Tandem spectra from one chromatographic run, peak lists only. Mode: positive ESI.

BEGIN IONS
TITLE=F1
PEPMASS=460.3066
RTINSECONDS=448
460.300 100
449.312 7
457.808 4
423.221 3
450.302 3
89.007 3
351.195 3
164.106 3
254.135 3
349.273 3
425.818 3
156.095 2
181.090 2
410.147 2
258.079 2
362.212 2
458.318 2
151.020 2
207.100 2
210.111 2
392.881 2
450.819 2
END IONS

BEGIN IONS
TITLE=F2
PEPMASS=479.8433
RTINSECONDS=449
471.337 100
477.307 87
446.736 68
210.112 59
445.738 54
175.001 52
396.131 52
285.278 50
333.210 48
295.793 46
438.291 46
471.828 46
199.117 44
323.256 44
427.306 44
293.055 41
434.883 41
188.103 40
280.892 40
401.157 39
439.748 39
148.085 38
END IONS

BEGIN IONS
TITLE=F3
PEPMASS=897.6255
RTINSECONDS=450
226.952 100
893.693 77
158.963 64
808.392 60
850.768 60
837.971 58
362.926 56
690.819 55
389.120 52
706.774 51
288.927 48
431.152 48
542.794 47
575.118 47
661.322 47
894.713 47
895.108 47
894.643 35
END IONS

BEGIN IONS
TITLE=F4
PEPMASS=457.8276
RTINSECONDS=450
351.198 100
449.308 98
449.805 88
306.153 71
254.137 67
232.130 58
242.978 57
188.102 56
369.835 56
456.292 56
230.166 55
351.706 55
412.156 55
424.234 55
428.338 54
303.110 52
416.280 52
209.106 51
374.234 51
455.255 51
309.186 50
345.175 50
END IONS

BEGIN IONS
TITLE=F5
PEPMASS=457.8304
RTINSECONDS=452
416.778 100
419.248 81
449.797 76
449.299 71
277.139 68
423.259 66
254.136 63
231.106 61
326.811 59
450.711 59
455.233 57
183.079 56
177.113 52
264.192 52
178.113 51
392.944 51
423.210 51
392.862 48
320.969 47
351.205 47
446.736 47
401.041 46
END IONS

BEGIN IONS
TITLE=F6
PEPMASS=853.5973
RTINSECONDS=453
853.585 100
226.951 6
850.639 4
430.916 3
243.943 3
653.028 3
566.176 2
849.641 2
278.921 2
341.172 2
705.140 2
581.679 2
851.634 2
158.966 2
736.392 2
179.188 2
740.822 2
327.804 2
409.921 2
706.848 2
541.081 2
747.646 2
END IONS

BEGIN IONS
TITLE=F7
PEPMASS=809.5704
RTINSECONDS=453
809.560 100
226.953 13
684.463 7
758.771 6
496.903 6
736.765 6
778.955 6
193.119 6
658.470 6
358.869 6
807.419 5
459.170 5
608.852 5
448.921 5
468.914 5
766.459 5
807.651 5
529.456 5
545.143 5
760.157 5
598.078 5
END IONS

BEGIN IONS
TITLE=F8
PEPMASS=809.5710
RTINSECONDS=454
809.560 100
750.712 1
316.132 1
763.036 1
754.698 1
805.164 1
769.823 1
806.605 1
341.701 1
548.829 1
194.938 1
331.178 1
465.262 1
748.555 1
571.401 1
362.922 1
255.175 1
418.145 1
700.785 1
771.243 1
554.522 1
731.750 1
END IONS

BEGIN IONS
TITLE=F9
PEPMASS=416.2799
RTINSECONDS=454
416.275 100
413.263 5
405.274 4
288.223 3
303.190 3
292.908 3
414.280 3
133.100 3
271.120 2
413.786 2
345.112 2
372.166 2
405.773 2
307.177 2
396.150 2
188.094 2
325.183 2
369.258 2
333.191 2
357.177 2
172.954 2
413.381 2
END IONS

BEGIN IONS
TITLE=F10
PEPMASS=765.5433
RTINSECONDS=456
765.534 100
467.872 4
760.848 3
148.001 3
226.941 3
596.070 3
220.929 3
730.793 3
228.244 3
498.913 3
341.838 2
509.119 2
569.121 2
575.300 2
492.870 2
428.866 2
439.794 2
560.872 2
240.114 2
701.109 2
712.744 2
331.222 2
END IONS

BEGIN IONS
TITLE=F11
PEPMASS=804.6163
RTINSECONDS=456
226.951 100
265.964 63
97.108 62
330.911 62
278.898 59
408.162 59
345.068 54
531.780 53
690.673 53
771.144 53
89.058 52
724.512 51
736.776 51
710.409 49
324.839 48
602.859 48
221.139 47
362.922 47
654.081 47
690.208 47
734.720 47
263.129 46
END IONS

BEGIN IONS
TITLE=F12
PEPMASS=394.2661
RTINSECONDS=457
394.262 100
391.247 8
107.075 5
149.034 5
279.247 4
383.772 4
391.759 4
348.240 4
392.756 4
167.031 4
175.096 4
368.906 4
252.268 4
260.929 4
133.083 4
262.187 3
327.221 3
392.176 3
339.128 3
392.308 3
END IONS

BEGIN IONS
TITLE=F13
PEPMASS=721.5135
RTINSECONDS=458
589.853 100
698.446 84
578.818 72
635.025 68
573.101 66
433.246 65
500.289 65
243.940 60
648.733 60
352.239 59
363.875 57
718.413 56
562.466 54
226.950 53
583.914 51
659.487 51
718.835 51
719.507 51
719.940 51
END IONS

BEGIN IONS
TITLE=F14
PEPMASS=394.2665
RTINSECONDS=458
394.262 100
391.250 3
179.119 2
392.251 2
316.713 2
188.097 2
317.163 2
133.086 2
210.120 2
319.808 2
234.071 2
243.170 2
392.751 2
306.930 1
140.067 1
281.182 1
214.918 1
329.179 1
391.321 1
107.966 1
262.177 1
315.231 1
END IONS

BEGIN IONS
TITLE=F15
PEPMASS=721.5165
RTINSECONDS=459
721.507 100
53.909 4
277.189 4
158.957 3
480.499 3
640.477 3
702.406 3
649.299 3
719.985 3
347.193 3
683.381 3
535.669 3
180.097 2
515.306 2
175.947 2
406.828 2
430.871 2
650.904 2
315.202 2
569.819 2
584.062 2
459.030 2
END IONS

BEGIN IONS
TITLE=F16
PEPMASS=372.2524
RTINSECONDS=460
372.248 100
369.740 15
370.243 12
369.253 8
335.290 7
302.179 6
132.990 6
217.089 6
347.223 6
283.272 6
325.000 5
235.095 5
342.364 5
369.857 4
END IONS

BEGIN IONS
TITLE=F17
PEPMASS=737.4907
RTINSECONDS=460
737.480 100
735.396 26
735.518 13
686.292 11
678.427 10
120.008 10
688.943 10
221.174 10
734.493 10
325.230 9
362.922 9
496.850 9
128.955 9
652.458 9
671.252 9
672.810 9
735.466 9
722.617 8
155.112 8
477.181 8
478.185 8
602.872 7
END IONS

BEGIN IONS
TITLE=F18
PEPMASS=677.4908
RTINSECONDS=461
220.947 100
472.891 98
226.956 84
262.126 81
265.932 79
643.906 77
651.767 75
543.820 74
675.362 70
301.160 68
666.003 68
464.156 67
289.255 65
607.341 65
374.304 63
547.795 63
574.407 63
247.988 61
END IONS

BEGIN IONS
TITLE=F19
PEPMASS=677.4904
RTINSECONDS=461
226.954 100
673.863 92
673.367 91
277.185 78
134.085 72
543.866 72
648.221 72
345.223 69
540.303 69
426.820 66
220.947 65
616.062 63
674.060 63
158.961 60
209.080 60
508.723 60
611.772 60
675.444 60
675.603 58
90.976 57
439.172 57
539.009 57
END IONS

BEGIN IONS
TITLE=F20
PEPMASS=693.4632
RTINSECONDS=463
693.457 100
623.111 12
369.242 11
293.105 10
385.095 10
437.847 10
350.892 9
651.411 9
676.428 9
356.803 9
691.866 9
220.933 9
625.791 9
218.919 8
288.931 8
572.425 8
628.841 8
644.419 8
691.143 8
599.432 8
634.403 8
690.720 8
END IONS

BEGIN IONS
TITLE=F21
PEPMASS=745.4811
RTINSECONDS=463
677.479 100
678.484 78
743.556 24
679.482 20
716.387 14
401.882 12
281.904 10
685.844 10
680.341 10
226.949 10
672.861 10
709.453 10
439.335 9
632.419 9
700.398 9
557.807 9
679.350 9
397.252 9
200.954 9
656.511 8
699.524 8
286.284 8
END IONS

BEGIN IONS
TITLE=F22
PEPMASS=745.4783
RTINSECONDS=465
677.481 100
678.477 24
679.488 13
498.039 10
741.428 10
173.158 9
743.556 9
709.464 9
374.334 8
526.287 8
666.727 8
742.485 8
285.275 8
702.738 8
743.483 8
413.251 8
620.718 8
356.919 8
582.308 8
679.702 8
743.375 8
220.935 7
END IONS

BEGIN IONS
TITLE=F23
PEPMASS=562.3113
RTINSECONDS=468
562.303 100
511.329 20
511.840 19
496.774 16
232.124 15
519.276 13
288.926 13
158.966 12
423.906 11
462.845 11
560.383 11
496.269 11
213.050 10
421.459 10
545.673 10
362.926 9
523.360 9
422.236 9
559.806 9
136.055 9
269.961 9
499.172 9
END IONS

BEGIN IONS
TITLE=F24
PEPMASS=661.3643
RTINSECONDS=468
661.355 100
562.291 11
238.089 8
621.402 8
658.425 8
521.814 8
628.830 8
622.445 8
287.150 8
628.335 8
226.955 7
585.867 7
625.328 7
548.797 7
658.325 7
659.860 7
158.967 7
295.837 7
659.388 7
221.139 7
485.756 7
589.331 7
END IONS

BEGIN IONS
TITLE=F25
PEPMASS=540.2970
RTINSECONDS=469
540.292 100
489.323 20
489.818 18
226.953 11
474.758 10
404.924 9
475.738 9
443.256 8
378.318 8
439.105 8
490.812 8
491.973 8
379.907 8
125.126 8
133.985 8
497.826 8
406.949 7
490.328 7
226.102 7
472.510 7
158.972 7
200.949 7
END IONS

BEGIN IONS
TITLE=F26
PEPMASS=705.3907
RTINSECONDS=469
705.383 100
625.493 13
362.923 11
371.160 10
633.452 7
606.824 7
703.519 7
586.836 6
672.866 6
691.551 6
524.795 6
433.925 6
593.861 6
385.196 5
701.430 5
158.959 5
356.893 5
586.430 5
672.366 5
90.978 5
201.126 5
437.201 5
END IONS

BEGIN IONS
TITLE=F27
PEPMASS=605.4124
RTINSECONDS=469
555.349 100
555.857 90
540.280 78
407.137 47
603.446 47
571.273 45
389.084 43
461.258 43
540.798 43
556.858 43
292.891 42
398.836 42
261.852 40
470.147 40
341.058 39
603.306 39
409.155 38
265.257 37
518.822 37
264.269 36
364.835 36
575.337 36
END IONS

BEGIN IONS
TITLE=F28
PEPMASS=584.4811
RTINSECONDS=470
567.444 100
568.449 50
133.085 18
285.278 18
569.448 14
533.849 12
533.352 11
371.228 9
327.204 8
518.768 8
479.399 6
372.220 6
570.453 5
353.216 5
439.234 5
221.135 5
439.268 5
557.844 5
262.139 5
568.515 5
283.173 5
99.127 4
END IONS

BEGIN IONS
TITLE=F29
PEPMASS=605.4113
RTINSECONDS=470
605.402 100
555.348 10
601.543 10
312.906 10
461.754 9
145.023 8
158.960 8
577.353 8
602.378 8
584.486 8
602.666 8
315.004 7
334.162 7
540.784 7
398.888 7
306.853 7
278.207 7
554.902 7
471.347 6
277.153 6
540.285 6
555.860 6
END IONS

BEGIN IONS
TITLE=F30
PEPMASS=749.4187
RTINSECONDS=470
749.408 100
630.439 9
709.375 7
226.956 7
662.372 7
746.419 6
265.971 5
346.370 5
658.450 5
716.888 5
158.965 5
442.318 5
219.099 5
297.242 5
355.278 5
611.330 5
344.314 4
361.033 4
677.028 4
711.390 4
713.440 4
133.082 4
END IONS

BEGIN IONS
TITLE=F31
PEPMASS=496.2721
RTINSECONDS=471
494.563 100
445.800 53
276.149 30
313.220 28
445.296 28
310.149 27
222.790 26
243.154 26
356.912 26
362.934 23
494.316 21
494.404 21
441.234 20
446.282 20
455.935 20
270.308 19
436.174 19
455.234 19
226.951 18
END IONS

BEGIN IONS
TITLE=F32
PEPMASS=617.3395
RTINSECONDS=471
617.330 100
537.422 19
614.310 17
497.385 16
584.812 15
226.953 12
577.855 10
149.041 10
559.646 10
309.127 9
158.961 9
337.751 9
538.443 9
584.318 9
556.858 9
327.191 9
474.879 9
551.864 9
555.089 9
243.943 8
259.911 8
364.243 8
END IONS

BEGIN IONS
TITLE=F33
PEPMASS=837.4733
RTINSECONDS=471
837.464 100
226.955 14
158.966 10
757.578 7
625.627 7
758.557 6
369.166 6
288.923 5
767.390 5
362.916 5
693.840 5
669.433 5
705.383 5
233.070 5
668.825 5
694.873 5
733.716 5
257.066 5
679.189 5
392.878 5
670.169 5
445.887 4
END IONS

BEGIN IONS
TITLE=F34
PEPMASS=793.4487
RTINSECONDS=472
674.494 100
713.550 98
628.856 97
706.774 77
707.112 77
721.508 77
692.519 74
705.283 74
440.808 72
586.315 70
226.960 69
515.781 66
522.782 66
658.465 66
675.465 66
388.864 64
656.342 61
265.166 59
613.457 59
708.372 59
611.467 57
680.034 57
END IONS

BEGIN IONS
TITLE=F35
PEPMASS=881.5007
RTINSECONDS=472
780.552 100
226.948 97
781.539 86
750.434 76
737.089 71
409.204 70
765.313 70
646.130 68
540.696 65
765.269 65
843.534 65
294.945 64
301.180 64
701.072 62
745.237 62
296.111 60
705.366 60
388.861 59
451.294 59
743.776 59
829.737 57
863.808 57
END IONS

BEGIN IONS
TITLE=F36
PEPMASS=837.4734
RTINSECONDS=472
737.537 100
709.755 95
560.800 91
835.375 91
635.275 89
786.264 89
220.935 87
694.543 87
757.505 85
773.538 85
612.850 84
702.841 84
833.886 84
757.543 82
758.562 82
766.550 82
496.836 78
304.897 76
595.239 71
635.466 71
284.136 69
684.822 69
END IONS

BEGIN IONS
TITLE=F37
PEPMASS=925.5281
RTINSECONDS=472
922.008 100
923.015 45
924.026 21
226.949 15
824.572 15
545.994 10
789.986 10
346.889 10
908.476 10
391.931 9
463.174 9
793.431 9
464.001 9
923.479 9
585.963 8
794.432 8
805.556 8
808.680 8
846.624 8
790.997 8
915.911 8
823.569 8
END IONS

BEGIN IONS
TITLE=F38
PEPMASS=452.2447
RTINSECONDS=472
452.240 100
401.262 22
288.937 11
412.305 11
353.271 11
166.090 10
307.177 9
352.075 9
449.729 8
401.447 8
450.719 8
210.114 7
401.771 7
416.267 7
200.123 6
268.290 6
END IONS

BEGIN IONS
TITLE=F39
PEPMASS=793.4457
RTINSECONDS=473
713.543 100
220.938 97
173.066 90
451.345 89
277.106 86
503.306 86
674.493 81
696.831 79
258.891 77
107.968 74
696.773 74
723.531 73
691.494 69
706.869 69
498.910 68
673.489 68
353.080 66
714.061 66
158.962 65
713.705 65
413.154 63
567.203 63
END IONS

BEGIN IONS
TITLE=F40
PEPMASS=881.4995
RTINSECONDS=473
881.487 100
780.547 5
749.437 4
779.534 4
220.935 4
471.136 4
147.860 4
704.865 4
879.465 4
343.380 4
879.548 4
131.071 3
824.437 3
254.869 3
617.332 3
454.190 3
799.246 3
751.563 3
809.591 3
877.631 3
517.871 3
479.269 3
END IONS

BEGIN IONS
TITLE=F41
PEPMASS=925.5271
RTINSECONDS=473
925.516 100
922.012 91
923.010 25
824.561 9
845.624 9
915.315 8
345.182 8
226.948 7
563.320 7
878.928 7
836.284 7
846.637 6
866.436 6
815.502 6
445.790 6
677.987 6
799.781 6
579.900 6
339.934 6
823.565 6
277.199 6
793.423 6
END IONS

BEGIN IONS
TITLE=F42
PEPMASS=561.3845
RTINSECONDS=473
561.377 100
511.328 25
511.837 23
559.408 12
307.973 11
288.917 11
496.770 10
315.227 10
336.936 10
505.174 10
246.905 9
444.874 9
510.133 9
522.314 9
526.908 9
481.249 8
220.938 8
276.156 8
329.301 8
334.114 8
484.279 8
559.307 7
END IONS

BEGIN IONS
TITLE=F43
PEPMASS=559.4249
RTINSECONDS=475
511.326 100
512.340 80
288.267 69
517.337 69
381.269 60
517.001 57
288.923 51
457.223 51
353.730 49
554.348 49
424.904 47
488.272 47
500.328 47
527.277 47
406.202 45
493.050 44
511.835 44
557.412 43
226.947 40
308.906 39
535.337 39
557.329 36
END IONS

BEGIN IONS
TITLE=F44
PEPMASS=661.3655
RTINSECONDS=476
581.463 100
562.302 59
582.460 55
541.418 45
659.447 42
266.110 39
536.332 39
549.024 37
371.172 37
634.011 37
143.086 36
298.915 36
239.155 35
363.335 35
286.311 34
366.917 34
590.828 33
253.150 32
509.436 32
330.870 31
353.218 30
581.397 30
END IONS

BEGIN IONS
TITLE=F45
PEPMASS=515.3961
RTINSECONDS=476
467.810 100
515.395 96
467.303 56
382.844 42
402.045 39
333.154 37
107.966 37
264.975 34
406.788 34
468.314 34
512.409 33
280.905 32
329.232 32
309.133 30
235.134 28
468.831 28
302.033 27
347.133 27
464.837 26
450.018 23
END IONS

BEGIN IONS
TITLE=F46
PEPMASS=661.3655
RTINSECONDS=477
661.357 100
581.462 10
582.458 5
541.405 4
226.949 4
265.164 4
542.407 3
133.088 2
634.598 2
646.640 2
639.973 2
263.939 2
573.282 2
562.297 2
142.936 2
579.339 2
515.753 2
385.188 2
585.462 2
618.905 2
584.484 2
656.689 2
END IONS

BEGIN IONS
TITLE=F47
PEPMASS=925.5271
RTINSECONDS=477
925.515 100
922.007 31
824.580 7
661.385 6
677.979 6
794.466 5
789.975 5
707.430 4
755.939 4
769.248 4
316.224 4
503.797 4
845.614 4
243.937 3
423.193 3
516.811 3
924.020 3
666.845 3
921.511 3
923.007 3
321.918 3
294.938 3
END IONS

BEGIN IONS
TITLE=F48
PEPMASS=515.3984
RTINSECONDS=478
515.391 100
467.804 76
511.836 75
467.307 56
91.867 38
511.329 38
475.243 34
254.139 33
449.220 32
497.972 32
513.203 32
468.302 32
468.810 30
297.060 29
379.907 29
299.287 29
512.383 29
321.672 28
434.887 28
456.823 28
457.913 28
330.863 27
END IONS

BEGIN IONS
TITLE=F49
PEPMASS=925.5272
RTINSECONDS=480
925.516 100
922.007 51
923.005 29
824.580 11
924.008 8
226.949 8
845.615 6
921.502 6
262.129 5
202.922 5
819.810 5
920.427 5
430.933 5
705.386 5
634.362 4
789.994 4
288.923 4
661.384 4
721.066 4
855.104 4
175.997 4
228.955 4
END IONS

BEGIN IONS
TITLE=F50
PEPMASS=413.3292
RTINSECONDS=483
413.324 100
371.166 9
393.363 5
411.106 5
297.270 4
END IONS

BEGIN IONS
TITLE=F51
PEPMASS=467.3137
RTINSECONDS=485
423.296 100
351.202 94
456.311 75
232.130 69
464.889 69
351.696 66
188.104 61
464.295 60
326.189 58
430.228 58
238.172 56
456.817 56
465.224 56
210.111 54
146.089 51
194.932 51
220.932 47
314.870 47
352.198 47
464.263 46
128.950 45
144.078 45
END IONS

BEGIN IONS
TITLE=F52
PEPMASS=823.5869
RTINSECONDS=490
823.575 100
820.627 6
702.290 5
554.849 5
362.945 4
746.276 4
555.859 4
313.273 4
582.933 4
715.818 4
220.932 3
421.076 3
790.461 3
333.108 3
618.841 3
134.087 3
684.817 3
551.827 3
786.527 3
313.188 3
787.013 3
228.957 3
END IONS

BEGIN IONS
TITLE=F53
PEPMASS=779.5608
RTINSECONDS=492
779.549 100
226.951 8
180.086 6
288.915 6
224.925 6
771.734 5
774.938 5
717.479 5
489.857 5
518.808 5
532.895 5
605.356 5
523.597 5
686.521 5
453.283 4
293.951 4
454.822 4
777.529 4
289.922 4
441.230 4
596.123 4
707.386 4
END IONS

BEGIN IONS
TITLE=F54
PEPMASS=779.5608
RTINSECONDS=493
777.566 100
226.950 92
344.380 84
425.143 77
498.904 76
208.947 75
590.097 73
295.118 70
776.932 70
252.233 69
621.997 69
369.154 63
451.196 63
441.890 59
618.339 59
123.935 56
647.849 56
775.624 56
374.214 55
128.952 52
625.570 52
716.682 52
END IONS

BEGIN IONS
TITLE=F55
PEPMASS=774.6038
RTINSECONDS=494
705.381 100
570.150 66
226.949 64
352.108 63
547.803 63
231.202 59
259.894 59
771.594 59
492.877 55
362.924 54
364.234 54
435.197 54
169.190 52
572.909 49
216.921 48
363.930 48
707.365 48
424.901 47
158.966 46
296.988 46
435.870 46
488.826 46
END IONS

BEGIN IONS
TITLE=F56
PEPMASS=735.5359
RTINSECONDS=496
226.951 100
732.566 94
90.978 69
733.284 66
357.224 65
552.345 65
456.896 63
567.256 61
607.708 61
650.411 58
446.899 57
593.308 57
731.572 57
366.860 53
574.755 53
694.736 51
485.769 49
135.001 47
312.118 47
346.996 47
370.103 47
555.356 47
END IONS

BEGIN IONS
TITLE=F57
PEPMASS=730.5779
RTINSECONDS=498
288.931 100
226.949 96
727.514 69
632.654 63
694.479 63
661.440 60
525.871 56
304.893 54
486.923 54
603.443 54
621.864 53
358.960 51
396.197 51
571.363 51
653.403 51
457.781 50
472.834 50
649.482 50
652.431 50
691.975 50
727.468 47
647.495 37
END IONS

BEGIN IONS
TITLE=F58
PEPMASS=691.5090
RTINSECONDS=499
226.954 100
288.918 53
687.525 49
423.172 45
621.402 44
568.773 37
495.350 35
161.094 35
349.127 35
424.901 35
492.878 35
635.269 33
671.534 33
684.889 33
538.015 32
267.882 31
268.045 31
564.051 31
661.306 31
395.184 31
430.912 31
597.780 31
END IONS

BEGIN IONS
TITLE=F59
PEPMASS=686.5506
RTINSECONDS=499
226.950 100
132.101 33
587.341 32
684.445 32
581.774 29
546.821 28
657.405 28
221.138 27
309.196 27
530.087 27
651.415 26
360.923 26
669.506 26
633.980 25
401.008 24
553.266 21
603.443 20
554.840 17
END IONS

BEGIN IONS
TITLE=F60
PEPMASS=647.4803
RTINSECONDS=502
644.516 100
430.922 95
528.484 86
425.870 80
474.341 80
226.949 79
620.390 79
395.896 77
243.206 76
355.240 73
447.143 70
123.878 65
288.929 65
336.975 65
158.965 64
415.401 64
612.465 64
643.329 64
326.709 62
384.961 62
511.846 62
641.342 62
END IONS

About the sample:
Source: Cyanobacteria
MS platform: maXis
Study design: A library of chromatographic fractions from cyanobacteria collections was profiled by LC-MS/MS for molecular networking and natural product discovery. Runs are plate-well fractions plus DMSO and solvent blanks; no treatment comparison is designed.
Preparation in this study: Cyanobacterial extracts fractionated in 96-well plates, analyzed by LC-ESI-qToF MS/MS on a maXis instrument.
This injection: method: LC-ESI-qToF MS/MS, maXis
Dataset: Cyanobacteria
